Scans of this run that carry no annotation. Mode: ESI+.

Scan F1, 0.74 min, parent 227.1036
peak_mz:
227.1045; 225.0674; 205.0938; 186.9562; 184.9682; 181.9469; 181.0370; 163.9424; 161.0628; 145.0150
rel_int:
100; 14; 15; 11; 16; 11; 18; 13; 8; 8

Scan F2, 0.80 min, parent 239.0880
peak_mz:
239.0888; 188.9229; 187.9363; 187.0288; 186.9319; 181.0874; 156.9781; 141.9594; 133.0844; 89.0630
rel_int:
100; 5; 5; 4; 8; 5; 3; 4; 3; 13

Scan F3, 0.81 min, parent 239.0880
peak_mz:
239.0879; 214.9185; 205.9436; 153.0095; 152.9270; 116.9834; 89.0575; 85.1018
rel_int:
100; 3; 9; 11; 6; 5; 7; 8

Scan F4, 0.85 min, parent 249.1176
peak_mz:
249.1192; 207.0515; 203.1361; 189.0446; 163.0318; 153.1264; 145.0166; 133.0412; 133.0237; 115.0791
rel_int:
100; 23; 6; 7; 7; 6; 9; 7; 6; 6

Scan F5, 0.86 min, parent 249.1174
peak_mz:
249.1170; 229.9130; 226.9513; 208.9308; 207.0546; 195.0182; 181.0369; 144.9928; 132.1017; 130.0440
rel_int:
100; 9; 9; 11; 16; 8; 28; 9; 9; 8

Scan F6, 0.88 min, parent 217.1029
peak_mz:
217.1030; 201.9488; 190.1274; 173.0812; 154.9419; 145.0824; 144.0785; 130.1056; 118.9442; 113.0796
rel_int:
100; 14; 11; 27; 10; 10; 37; 17; 12; 15

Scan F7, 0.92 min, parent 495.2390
peak_mz:
495.2395; 447.4196; 438.2307; 438.2009; 437.2319; 394.8258; 339.2159; 329.3412; 245.0654; 180.0741
rel_int:
100; 1; 2; 1; 6; 1; 1; 1; 1; 1

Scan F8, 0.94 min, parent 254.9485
peak_mz:
254.9509; 234.9495; 233.9334; 231.9324; 218.0973; 213.9229; 201.9264; 167.9190; 161.0683; 89.0618
rel_int:
29; 18; 16; 100; 17; 51; 18; 20; 18; 25

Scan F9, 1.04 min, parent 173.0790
peak_mz:
173.0772; 162.0066; 154.8910; 153.0675; 150.0130; 149.9335; 124.9823; 122.0170; 113.9676; 112.0844
rel_int:
100; 16; 17; 16; 35; 20; 22; 20; 16; 19

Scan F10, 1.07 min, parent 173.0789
peak_mz:
173.0786; 167.9484; 156.9581; 154.9629; 150.0128; 148.9796; 122.0140; 120.9787; 90.9020; 84.9582
rel_int:
100; 11; 11; 9; 21; 15; 10; 13; 12; 31

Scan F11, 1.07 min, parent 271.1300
peak_mz:
271.1307; 234.0689; 233.0661; 213.0478; 207.0525; 182.9293; 177.0392; 171.1239; 163.0277; 89.0609
rel_int:
100; 11; 12; 11; 22; 17; 12; 12; 11; 15

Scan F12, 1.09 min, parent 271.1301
peak_mz:
271.1305; 257.9413; 247.0237; 207.0535; 182.9835; 179.0217; 134.0401; 84.0799; 81.0690; 79.0538
rel_int:
100; 19; 16; 17; 16; 21; 21; 17; 22; 16

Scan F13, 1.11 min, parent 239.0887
peak_mz:
239.0873; 235.9283; 233.8862; 231.9294; 214.9710; 214.9172; 202.9213; 124.9903; 89.0607; 83.0819
rel_int:
100; 11; 8; 8; 9; 8; 8; 10; 21; 14

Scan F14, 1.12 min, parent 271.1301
peak_mz:
271.1287; 264.9239; 251.0832; 247.0275; 240.1105; 239.8989; 189.0391; 183.0624; 182.0573; 105.0660
rel_int:
100; 9; 12; 10; 6; 11; 6; 6; 9; 6

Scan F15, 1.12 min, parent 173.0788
peak_mz:
173.0797; 162.0055; 150.0162; 149.9768; 140.9525; 131.9704; 104.0076; 103.9738; 90.9099; 84.9594
rel_int:
100; 17; 37; 13; 14; 13; 11; 13; 11; 35

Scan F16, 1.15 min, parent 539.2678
peak_mz:
539.2675; 537.2451; 517.0125; 507.5048; 481.2583; 461.2035; 437.2297; 433.4751; 430.7924; 319.1439
rel_int:
100; 2; 2; 2; 12; 2; 3; 2; 3; 2

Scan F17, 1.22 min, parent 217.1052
peak_mz:
217.1032; 210.9386; 199.0152; 194.9465; 131.9732; 125.0335; 119.9779; 111.0449; 84.9602; 79.0492
rel_int:
100; 9; 9; 12; 10; 10; 11; 9; 7; 10

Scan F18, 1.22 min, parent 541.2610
peak_mz:
541.2621; 539.2667; 482.2599; 481.2578
rel_int:
67; 100; 5; 23

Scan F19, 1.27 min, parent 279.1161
peak_mz:
254.9575; 239.8036; 236.9436; 231.9305; 213.9227; 201.9233; 182.0610; 173.0742; 169.9266; 161.0522
rel_int:
25; 19; 20; 78; 100; 27; 32; 22; 30; 19

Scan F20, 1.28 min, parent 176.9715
peak_mz:
158.9632; 158.0059; 150.0120; 146.9590; 135.9444; 132.0452; 132.0043; 128.9514; 125.0011; 97.0088
rel_int:
62; 66; 30; 66; 31; 44; 42; 100; 73; 31

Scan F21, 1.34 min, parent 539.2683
peak_mz:
539.2660; 530.7965; 489.0046; 482.2716; 481.2618; 475.8138; 471.4955; 297.1768; 253.0070; 247.9362
rel_int:
100; 3; 3; 4; 21; 3; 2; 2; 2; 2

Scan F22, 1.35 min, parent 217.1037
peak_mz:
217.1041; 213.9431; 212.9376; 198.9262; 175.0902; 168.9269; 131.0018; 88.9535; 84.9609
rel_int:
100; 4; 7; 18; 7; 6; 9; 7; 11

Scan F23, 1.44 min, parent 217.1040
peak_mz:
217.1044; 197.9248; 194.9371; 176.9303; 172.1298; 130.9796; 84.9588
rel_int:
100; 9; 9; 9; 13; 7; 7

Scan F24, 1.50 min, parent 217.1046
peak_mz:
217.1058; 212.9606; 190.9609; 173.0842; 170.9107; 169.9517; 154.9998
rel_int:
100; 10; 6; 9; 6; 11; 6

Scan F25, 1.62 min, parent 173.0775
peak_mz:
173.0795; 171.0344; 162.0078; 154.0811; 152.0783; 150.0125; 148.9838; 145.0776; 125.0022; 84.9595
rel_int:
100; 13; 16; 17; 17; 51; 14; 46; 17; 21

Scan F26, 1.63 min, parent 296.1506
peak_mz:
296.1533; 281.1420; 259.0410; 236.0290; 219.0845; 203.9372; 151.0613; 141.0186; 135.9703; 133.0853
rel_int:
100; 19; 18; 19; 17; 18; 22; 22; 17; 19

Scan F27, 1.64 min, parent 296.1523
peak_mz:
296.1492; 271.8860; 270.9016; 264.9440; 237.1487; 155.0657; 131.9773; 124.0736; 109.1041; 89.0608
rel_int:
100; 8; 11; 9; 10; 12; 9; 9; 8; 9

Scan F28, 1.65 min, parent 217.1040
peak_mz:
217.1035; 215.0757; 205.9347; 194.9578; 185.9286; 173.0835; 146.9657; 114.9659; 102.9702; 84.9655
rel_int:
100; 10; 12; 12; 9; 14; 13; 8; 13; 12

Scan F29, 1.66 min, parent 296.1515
peak_mz:
296.1508; 275.8836; 266.9955; 259.0171; 255.1625; 237.0624; 159.1087; 137.0549; 124.0790; 87.0448
rel_int:
100; 13; 10; 14; 12; 12; 12; 11; 11; 25

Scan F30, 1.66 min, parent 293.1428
peak_mz:
293.1421; 251.0786; 247.1809; 233.0711; 227.1040; 225.0629; 189.0417; 186.0875; 181.0409; 156.9815
rel_int:
100; 21; 11; 13; 9; 8; 13; 10; 10; 9

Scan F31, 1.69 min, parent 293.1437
peak_mz:
293.1424; 252.9108; 225.0644; 207.0512; 189.0425; 177.0437; 139.0512; 132.0087; 131.0846; 109.0638
rel_int:
100; 8; 14; 24; 11; 7; 17; 8; 8; 7

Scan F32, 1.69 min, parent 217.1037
peak_mz:
217.1047; 210.9597; 197.9922; 173.0789; 172.0956; 165.9768; 154.9444; 151.9274; 132.9587; 120.9078
rel_int:
100; 8; 7; 7; 6; 10; 10; 7; 9; 6

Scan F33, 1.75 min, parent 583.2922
peak_mz:
583.2949; 564.2030; 539.2615; 525.2932; 505.4109; 484.7976; 481.1637; 478.1609; 347.9519; 177.1144
rel_int:
100; 2; 2; 16; 2; 2; 2; 2; 3; 2

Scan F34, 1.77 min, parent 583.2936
peak_mz:
583.2932; 580.7435; 547.3786; 526.2867; 526.2396; 525.2909; 520.2693; 455.2582; 443.3091; 442.8556
rel_int:
100; 2; 2; 7; 3; 18; 2; 3; 2; 3

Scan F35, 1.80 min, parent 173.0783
peak_mz:
173.0804; 150.0161; 149.9390; 148.9753; 133.9788; 130.0875; 130.0606; 122.0156; 97.9957; 84.9596
rel_int:
100; 22; 16; 16; 16; 16; 15; 14; 15; 16

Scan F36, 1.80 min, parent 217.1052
peak_mz:
217.1047; 194.9485; 194.0418; 188.0424; 187.0321; 179.0426; 173.0843; 154.9431; 127.0707; 115.9816
rel_int:
100; 23; 18; 12; 10; 11; 9; 11; 14; 11

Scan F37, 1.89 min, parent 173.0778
peak_mz:
173.0765; 161.0868; 159.0780; 150.0128; 149.9383; 147.0719; 145.0747; 131.9779; 125.9605; 107.9466
rel_int:
100; 12; 9; 59; 31; 9; 9; 10; 10; 10

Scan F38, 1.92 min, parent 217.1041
peak_mz:
217.1067; 184.9530; 176.9242; 124.9673; 116.0032
rel_int:
100; 13; 6; 5; 8

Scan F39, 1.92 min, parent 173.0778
peak_mz:
173.0770; 150.0125; 143.9741; 132.0038; 121.0661; 113.9612; 102.9681; 90.9050; 84.9602; 82.0165
rel_int:
100; 35; 12; 10; 12; 7; 13; 7; 15; 13

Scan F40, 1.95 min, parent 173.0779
peak_mz:
173.0764; 160.9809; 150.0145; 138.9531; 130.9672; 125.9611; 110.9738; 84.9601
rel_int:
100; 10; 21; 10; 9; 9; 10; 21

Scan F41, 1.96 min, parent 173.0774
peak_mz:
173.0772; 164.1366; 161.0150; 150.0131; 149.9459; 145.0791; 130.0677; 122.0193; 105.0011; 84.9571
rel_int:
100; 16; 13; 39; 17; 22; 16; 12; 16; 16

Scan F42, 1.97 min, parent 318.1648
peak_mz:
318.1643; 316.1665; 316.0336; 302.8856; 294.0482; 278.0976; 266.8986; 266.0946; 124.0808; 116.1089
rel_int:
100; 10; 9; 6; 6; 7; 6; 6; 8; 7

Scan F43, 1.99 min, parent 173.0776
peak_mz:
173.0783; 150.0135; 149.9609; 148.9750; 140.0304; 138.0658; 128.0295; 114.9349; 102.9690; 84.9578
rel_int:
39; 100; 14; 14; 16; 17; 15; 14; 17; 11

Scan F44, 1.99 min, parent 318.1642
peak_mz:
297.8932; 293.8958; 285.8920; 266.9107; 248.8982; 247.1404; 222.1353; 151.0177; 148.9910; 84.9582
rel_int:
56; 66; 51; 78; 59; 86; 69; 59; 54; 100

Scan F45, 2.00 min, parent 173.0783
peak_mz:
173.0788; 167.9506; 150.0155; 132.0050; 131.9357; 125.9837; 120.9802; 108.9868; 102.9699; 84.9595
rel_int:
100; 27; 22; 32; 21; 15; 15; 34; 15; 31

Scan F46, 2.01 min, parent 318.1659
peak_mz:
318.1664; 315.1059; 299.8634; 284.9182; 216.1275; 204.9230; 195.0569; 116.0675; 109.0317; 102.0551
rel_int:
100; 7; 7; 6; 8; 6; 7; 5; 6; 7

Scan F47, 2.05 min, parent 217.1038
peak_mz:
217.1063; 198.1880; 193.9421; 136.9308; 135.9303; 131.9240; 84.0561
rel_int:
100; 13; 10; 14; 15; 5; 14

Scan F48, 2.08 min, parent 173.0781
peak_mz:
173.0766; 163.9667; 150.0187; 148.9736; 143.9986; 133.9898; 132.0013; 130.9642; 106.0203; 84.9597
rel_int:
100; 14; 27; 17; 12; 13; 18; 15; 10; 22

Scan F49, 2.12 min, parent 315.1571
peak_mz:
315.1579; 291.9034; 251.0807; 233.0630; 207.0522; 203.0827; 181.0398; 177.1143; 164.9171; 163.0263
rel_int:
100; 7; 12; 4; 7; 4; 6; 4; 4; 12

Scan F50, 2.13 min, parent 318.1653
peak_mz:
318.1648; 316.6620; 316.1850; 316.1581; 298.8816; 188.8597; 146.0201; 133.0883; 90.0634; 89.0597
rel_int:
100; 1; 1; 3; 1; 1; 1; 3; 1; 3

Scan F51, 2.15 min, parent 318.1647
peak_mz:
318.1639; 316.1603; 311.9560; 281.2085; 265.9103; 205.9369; 181.0259; 177.1093; 89.0582; 87.0430
rel_int:
100; 3; 1; 2; 2; 2; 1; 2; 1; 2

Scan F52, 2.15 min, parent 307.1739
peak_mz:
282.9142; 263.9040; 245.8944; 193.0624; 188.1032; 166.0896; 144.0776; 133.0827; 131.0538; 89.0609
rel_int:
20; 18; 30; 20; 36; 38; 45; 33; 26; 100

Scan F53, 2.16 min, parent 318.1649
peak_mz:
318.1646; 316.1603; 294.1353; 233.0718; 193.0647; 155.0975; 154.0694; 137.0363; 103.8983; 89.0599
rel_int:
100; 3; 1; 2; 2; 1; 2; 1; 1; 1

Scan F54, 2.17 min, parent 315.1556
peak_mz:
315.1566; 277.0955; 251.0783; 225.0649; 207.0576; 177.1105; 166.0932; 144.0778; 133.0854; 89.0602
rel_int:
100; 3; 5; 4; 5; 3; 2; 4; 3; 4

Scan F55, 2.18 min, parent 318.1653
peak_mz:
318.1654; 316.1577; 282.0992; 244.9470; 193.0674; 183.0960; 144.0793; 133.0899; 129.0518; 89.0577
rel_int:
100; 2; 1; 1; 2; 1; 1; 3; 1; 1

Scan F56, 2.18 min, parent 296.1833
peak_mz:
239.1484; 177.1146; 164.1035; 155.0979; 133.0852; 111.0723; 102.0682; 89.0599; 80.0558; 79.0516
rel_int:
11; 23; 18; 17; 100; 14; 29; 87; 16; 11

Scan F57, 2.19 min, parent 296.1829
peak_mz:
283.0949; 239.1470; 221.1411; 201.0366; 177.1124; 133.0849; 130.1607; 107.0720; 89.0596; 80.0544
rel_int:
9; 23; 12; 9; 24; 69; 10; 12; 100; 65

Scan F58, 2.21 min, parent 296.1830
peak_mz:
274.1161; 265.1723; 177.1134; 146.0932; 145.1182; 133.0835; 124.0779; 102.0694; 89.0594; 87.0410
rel_int:
7; 6; 16; 8; 6; 22; 11; 22; 100; 10

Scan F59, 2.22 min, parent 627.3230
peak_mz:
627.3199; 572.3186; 570.3207; 569.3146; 559.8077; 550.1143; 516.8290; 383.0668; 191.0384; 141.0558
rel_int:
100; 2; 5; 18; 2; 2; 2; 2; 2; 2

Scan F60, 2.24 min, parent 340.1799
peak_mz:
340.1784; 338.1596; 262.0130; 214.1029; 175.0983; 156.0742; 117.0906; 102.0659; 89.0625; 80.0548
rel_int:
100; 3; 2; 2; 2; 2; 2; 2; 2; 3

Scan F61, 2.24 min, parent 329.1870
peak_mz:
281.9150; 263.8999; 213.0755; 179.1222; 166.0908; 134.0903; 133.0869; 107.0685; 90.0631; 89.0598
rel_int:
59; 61; 26; 30; 71; 45; 86; 53; 29; 100

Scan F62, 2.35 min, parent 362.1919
peak_mz:
362.1916; 360.6877; 360.1831; 359.6851; 177.1139; 144.0754; 133.0855; 102.0676; 89.0597; 80.0553
rel_int:
100; 1; 2; 2; 1; 1; 2; 1; 3; 1

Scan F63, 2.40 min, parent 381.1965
peak_mz:
381.1974; 251.0770; 233.0677; 207.0537; 177.1095; 163.0273; 144.0771; 133.0846; 103.0377; 89.0594
rel_int:
100; 10; 7; 7; 10; 10; 7; 16; 11; 25

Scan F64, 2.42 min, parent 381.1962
peak_mz:
381.1966; 251.0776; 207.0525; 181.0444; 177.1116; 166.0889; 163.0274; 133.0874; 102.0675; 89.0603
rel_int:
100; 11; 16; 15; 38; 18; 15; 78; 14; 61

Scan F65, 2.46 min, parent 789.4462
peak_mz:
789.4431; 787.4116; 785.5012; 784.8151; 712.4048; 677.4966; 665.1143; 662.6874; 257.8504; 89.0606
rel_int:
100; 1; 1; 1; 1; 1; 1; 1; 1; 1

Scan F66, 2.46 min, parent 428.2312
peak_mz:
428.2312; 426.2230; 425.7240; 188.1009; 177.1110; 166.0887; 144.0775; 133.0849; 102.0665; 89.0595
rel_int:
100; 3; 4; 1; 2; 2; 2; 3; 1; 6

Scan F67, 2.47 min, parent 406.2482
peak_mz:
403.7092; 283.1828; 177.1144; 155.0988; 133.0842; 124.0803; 102.0673; 90.0646; 89.0594; 80.0553
rel_int:
8; 5; 22; 9; 52; 11; 14; 9; 100; 10

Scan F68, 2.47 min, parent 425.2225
peak_mz:
425.2232; 277.0959; 232.1297; 221.1357; 188.1043; 177.1121; 166.0905; 133.0848; 124.0822; 89.0583
rel_int:
100; 9; 9; 10; 9; 28; 30; 31; 12; 60

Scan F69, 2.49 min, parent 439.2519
peak_mz:
437.2445; 331.1641; 283.1703; 221.1383; 177.1143; 175.0953; 166.0882; 144.0766; 133.0842; 89.0598
rel_int:
17; 8; 7; 11; 34; 11; 28; 20; 38; 100

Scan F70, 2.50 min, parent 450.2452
peak_mz:
450.2448; 447.7355; 447.2362; 177.1078; 166.0887; 144.0791; 133.0856; 124.0796; 102.0671; 89.0596
rel_int:
100; 4; 4; 2; 4; 2; 8; 3; 2; 12

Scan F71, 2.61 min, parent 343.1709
peak_mz:
343.1695; 341.2014; 341.1540; 290.1811; 281.1376; 259.0216; 220.1115; 180.0979; 121.0636; 96.0390
rel_int:
100; 11; 13; 7; 9; 6; 7; 10; 6; 7

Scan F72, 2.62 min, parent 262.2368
peak_mz:
262.2394; 251.0125; 228.1259; 200.1965; 190.1297; 179.0593; 162.9252; 122.1109; 102.0906; 88.0712
rel_int:
100; 10; 11; 27; 11; 8; 8; 10; 14; 12

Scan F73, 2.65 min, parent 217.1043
peak_mz:
217.1063; 200.0428; 199.1551; 187.9284; 172.0851; 170.1544; 130.1074; 126.0922; 87.0423; 86.0948
rel_int:
100; 5; 15; 9; 8; 8; 11; 8; 11; 12

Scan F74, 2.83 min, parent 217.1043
peak_mz:
217.1035; 198.8977; 156.9980; 144.0818; 104.0720
rel_int:
100; 10; 8; 8; 10

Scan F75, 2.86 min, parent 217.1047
peak_mz:
217.1037; 215.1185; 199.1143; 192.0481; 151.1473; 145.0452; 97.0441
rel_int:
100; 5; 9; 10; 16; 6; 7

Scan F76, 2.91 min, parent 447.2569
peak_mz:
447.2561; 445.2313; 432.3298; 431.3354; 430.3297; 428.3159; 273.2216; 161.1327; 159.1148; 128.0704
rel_int:
100; 3; 2; 9; 57; 5; 4; 4; 2; 6

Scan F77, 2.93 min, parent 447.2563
peak_mz:
447.2561; 445.2560; 431.3355; 430.3334; 428.3143; 393.2850; 273.2134; 161.1344; 147.1152; 128.0707
rel_int:
100; 6; 20; 51; 10; 4; 4; 7; 3; 3

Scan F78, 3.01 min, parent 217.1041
peak_mz:
217.1043; 196.0973; 174.1853; 137.1281; 88.9534
rel_int:
100; 10; 6; 7; 5

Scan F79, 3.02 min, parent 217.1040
peak_mz:
217.1017; 199.1725; 188.0275; 96.0894; 83.0892
rel_int:
100; 5; 12; 8; 11

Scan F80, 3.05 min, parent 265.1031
peak_mz:
265.1038; 249.1298; 240.2128; 239.0477; 223.1125; 193.1403; 178.0793; 173.0954; 128.9850; 116.0674
rel_int:
100; 9; 8; 11; 19; 10; 9; 12; 8; 10

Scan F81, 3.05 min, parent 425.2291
peak_mz:
425.2324; 371.2552; 354.2518; 353.2533; 250.1515; 237.0795; 197.1354; 147.1157; 143.0851; 123.0812
rel_int:
100; 20; 20; 31; 26; 19; 22; 26; 26; 25

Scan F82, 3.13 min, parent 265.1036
peak_mz:
265.1071; 237.0592; 226.1832; 224.1522; 221.1450; 198.0341; 194.1449; 145.0995; 107.0846; 105.0526
rel_int:
100; 13; 10; 14; 10; 14; 13; 11; 10; 11

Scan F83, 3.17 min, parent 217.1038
peak_mz:
217.1036; 198.1833; 189.0590; 188.0761; 175.1874; 174.1835; 156.1785; 135.1142; 115.0756; 95.0842
rel_int:
100; 14; 6; 8; 6; 87; 6; 3; 6; 6

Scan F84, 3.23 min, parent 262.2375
peak_mz:
262.2390; 220.1140; 215.2189; 214.2167; 166.1309; 165.0432; 122.0766; 118.0852; 88.0782; 81.0681
rel_int:
100; 4; 6; 14; 4; 5; 6; 4; 4; 4

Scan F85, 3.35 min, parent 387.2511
peak_mz:
385.2386; 370.2457; 369.2417; 352.2348; 351.2316; 324.2392; 323.2359; 133.1011; 109.0652; 97.0649
rel_int:
25; 24; 100; 11; 25; 8; 55; 9; 16; 11

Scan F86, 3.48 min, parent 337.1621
peak_mz:
337.1656; 335.2253; 335.1624; 292.8557; 277.1361; 233.1888; 211.9724; 197.0225; 171.0650; 115.0559
rel_int:
100; 15; 9; 10; 16; 10; 13; 10; 11; 13

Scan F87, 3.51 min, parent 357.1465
peak_mz:
357.1473; 355.2628; 333.1826; 332.2061; 259.7719; 241.1848; 193.1230; 149.1306; 134.0980; 91.0555
rel_int:
100; 11; 3; 4; 3; 5; 4; 4; 4; 4

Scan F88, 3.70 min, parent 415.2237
peak_mz:
415.2294; 413.2728; 379.2979; 147.1139; 135.0782; 129.0554; 120.0918; 119.0844; 107.0849; 93.0723
rel_int:
100; 5; 2; 2; 7; 2; 4; 51; 2; 2

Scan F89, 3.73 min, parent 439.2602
peak_mz:
439.2599; 437.2452; 436.7485; 200.1728; 199.1688; 177.1132; 155.1376; 133.0853; 89.0604; 87.0441
rel_int:
100; 2; 1; 5; 30; 2; 1; 6; 6; 1

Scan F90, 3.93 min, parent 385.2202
peak_mz:
385.2201; 383.2477; 360.2338; 341.1935; 327.2048; 305.3122; 249.2619; 208.1273; 189.1341; 187.0594
rel_int:
100; 2; 1; 1; 1; 1; 1; 1; 1; 2

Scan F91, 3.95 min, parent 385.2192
peak_mz:
385.2183; 383.3144; 383.2323; 378.2364; 362.2161; 360.2313; 342.2216; 207.1827; 187.0596; 95.0503
rel_int:
100; 1; 1; 1; 1; 1; 2; 1; 1; 1

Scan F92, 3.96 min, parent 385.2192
peak_mz:
385.2181; 383.1458; 381.2219; 361.2186; 360.2311; 359.2307; 342.2144; 223.9750; 203.1777; 154.0953
rel_int:
100; 2; 2; 2; 6; 2; 3; 3; 3; 3

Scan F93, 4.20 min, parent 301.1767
peak_mz:
301.1753; 297.1040; 293.1067; 277.0714; 225.0797; 191.0569; 137.1371; 115.0085; 111.1149; 105.0445
rel_int:
100; 16; 9; 9; 8; 7; 8; 8; 7; 8

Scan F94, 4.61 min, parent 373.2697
peak_mz:
373.2702; 228.2028; 227.1995; 219.1984; 191.1397; 135.1188; 109.0641; 97.0647; 95.0871; 83.0495
rel_int:
44; 13; 100; 3; 3; 4; 18; 14; 4; 4

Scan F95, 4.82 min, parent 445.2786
peak_mz:
445.2785; 443.3336; 443.2973; 442.7659; 442.2686; 256.2333; 255.2325; 251.0769; 133.0851; 89.0603
rel_int:
100; 2; 4; 3; 2; 1; 13; 1; 2; 3

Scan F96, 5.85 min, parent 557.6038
peak_mz:
557.6050; 555.5917; 555.0945; 554.5903; 513.5616; 499.5726; 319.2732; 275.2335; 133.1417; 81.1038
rel_int:
100; 2; 4; 5; 2; 3; 6; 1; 1; 1

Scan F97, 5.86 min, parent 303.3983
peak_mz:
135.1734; 123.1343; 121.1170; 107.1321; 95.1273; 93.1100; 91.0948; 81.1043; 81.0681; 79.0871
rel_int:
20; 24; 18; 16; 23; 24; 17; 48; 100; 21

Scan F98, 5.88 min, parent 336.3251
peak_mz:
336.3249; 225.1815; 224.1761; 195.1298; 194.1229; 152.1391; 150.1228
rel_int:
91; 7; 100; 11; 9; 4; 10

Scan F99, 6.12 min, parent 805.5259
peak_mz:
805.5267; 803.5123; 748.5296; 747.5264; 539.2678; 496.2428; 495.2409; 312.2984; 311.2936; 227.2020
rel_int:
100; 21; 1; 4; 1; 1; 3; 2; 2; 1

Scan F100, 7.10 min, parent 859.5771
peak_mz:
859.5756; 857.5968; 856.6187; 855.6202; 633.3828; 545.3287; 501.3092; 457.2802; 228.2024; 227.2011
rel_int:
100; 2; 2; 4; 3; 1; 2; 1; 2; 4

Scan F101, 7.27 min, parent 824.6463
peak_mz:
824.6467; 821.5507; 820.5438; 283.2620; 255.2312; 228.2033; 227.2004; 199.1673; 171.1376
rel_int:
100; 1; 2; 2; 2; 5; 33; 1; 2

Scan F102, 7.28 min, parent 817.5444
peak_mz:
817.5466; 815.5494; 814.5991; 813.6028; 513.4710; 311.2931; 283.2715; 227.2040
rel_int:
100; 46; 2; 1; 2; 2; 2; 3

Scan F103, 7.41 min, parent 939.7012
peak_mz:
256.2346; 255.2313; 228.2033; 227.2001
rel_int:
16; 95; 15; 100

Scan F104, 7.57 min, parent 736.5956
peak_mz:
736.5942; 733.4978; 311.2949; 283.2576; 228.2047; 227.1994; 199.1698; 143.1084; 117.0895; 115.1148
rel_int:
100; 5; 11; 4; 4; 23; 7; 4; 5; 4

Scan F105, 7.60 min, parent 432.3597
peak_mz:
432.3589; 430.3786; 429.3712; 192.1096; 191.1060; 189.0930; 164.0820; 151.0753; 135.0850; 98.9852
rel_int:
45; 14; 13; 19; 100; 15; 25; 11; 9; 13

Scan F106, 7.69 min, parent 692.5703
peak_mz:
692.5677; 689.9677; 689.4687; 552.5295; 414.2991; 311.2928; 255.2362; 228.2027; 227.2009; 143.1036
rel_int:
100; 3; 3; 4; 9; 4; 3; 3; 34; 4

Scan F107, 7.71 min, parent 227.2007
peak_mz:
227.2037; 78.0328
rel_int:
100; 5

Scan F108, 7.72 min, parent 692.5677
peak_mz:
692.5678; 689.4625; 552.5240; 415.2992; 414.2985; 311.2926; 299.2625; 255.2310; 227.1988; 201.1682
rel_int:
100; 5; 9; 10; 29; 6; 4; 6; 48; 5

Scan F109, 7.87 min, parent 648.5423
peak_mz:
648.5407; 646.4931; 645.9570; 371.2473; 347.2735; 228.2001; 227.2014; 199.1792; 188.1033; 123.1184
rel_int:
100; 4; 7; 5; 4; 6; 32; 5; 5; 7

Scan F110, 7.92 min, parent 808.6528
peak_mz:
808.6516; 806.6351; 334.1628; 309.2744; 283.2595; 256.2346; 255.2314; 228.2039; 227.2009; 199.1696
rel_int:
100; 2; 2; 2; 5; 2; 22; 4; 17; 8

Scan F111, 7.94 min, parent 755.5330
peak_mz:
755.5286; 753.5552; 752.5824; 530.3392; 529.3347; 501.3014; 473.2621; 319.1347; 95.0880; 81.0693
rel_int:
100; 3; 2; 4; 10; 10; 2; 5; 2; 2

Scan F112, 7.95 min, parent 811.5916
peak_mz:
811.5903; 809.6592; 808.6479; 807.6425; 310.2813; 309.2800; 283.2584; 255.2257; 227.2030; 199.1680
rel_int:
100; 4; 7; 2; 2; 2; 1; 2; 1; 4

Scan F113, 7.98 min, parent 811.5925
peak_mz:
811.5914; 809.6478; 808.6488; 807.6410; 529.3291; 310.2823; 309.2793; 200.1724; 199.1690; 171.1378
rel_int:
100; 2; 3; 1; 1; 2; 3; 3; 4; 1

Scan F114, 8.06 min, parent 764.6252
peak_mz:
764.6257; 359.2874; 311.2928; 283.2630; 256.2333; 255.2313; 228.2036; 227.1988; 199.1685; 151.0780
rel_int:
100; 1; 1; 2; 3; 12; 1; 14; 2; 1

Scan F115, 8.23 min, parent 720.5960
peak_mz:
720.6010; 718.5815; 395.3888; 311.2917; 309.2767; 283.2611; 255.2304; 227.1993; 199.1677; 189.1639
rel_int:
100; 10; 17; 15; 27; 13; 14; 17; 27; 7

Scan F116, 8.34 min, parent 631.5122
peak_mz:
256.2356; 255.2313; 228.2040; 227.2003
rel_int:
16; 100; 10; 97

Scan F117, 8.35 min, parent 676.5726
peak_mz:
676.5718; 395.3789; 311.2907; 283.2766; 255.2309; 227.1979; 199.1821; 177.0860; 135.1170; 123.0817
rel_int:
100; 4; 4; 2; 19; 21; 2; 2; 3; 2

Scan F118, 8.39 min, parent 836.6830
peak_mz:
836.6823; 834.6659; 311.2858; 310.2831; 309.2801; 284.2677; 283.2642; 255.2308; 228.2038; 227.2008
rel_int:
100; 9; 2; 5; 18; 4; 15; 11; 7; 34

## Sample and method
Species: Homo sapiens
MS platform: maXis
Material: feces (swab extract)
Extract: 90% ethanol-water
Study: AMG Veg 500 09222016
Repository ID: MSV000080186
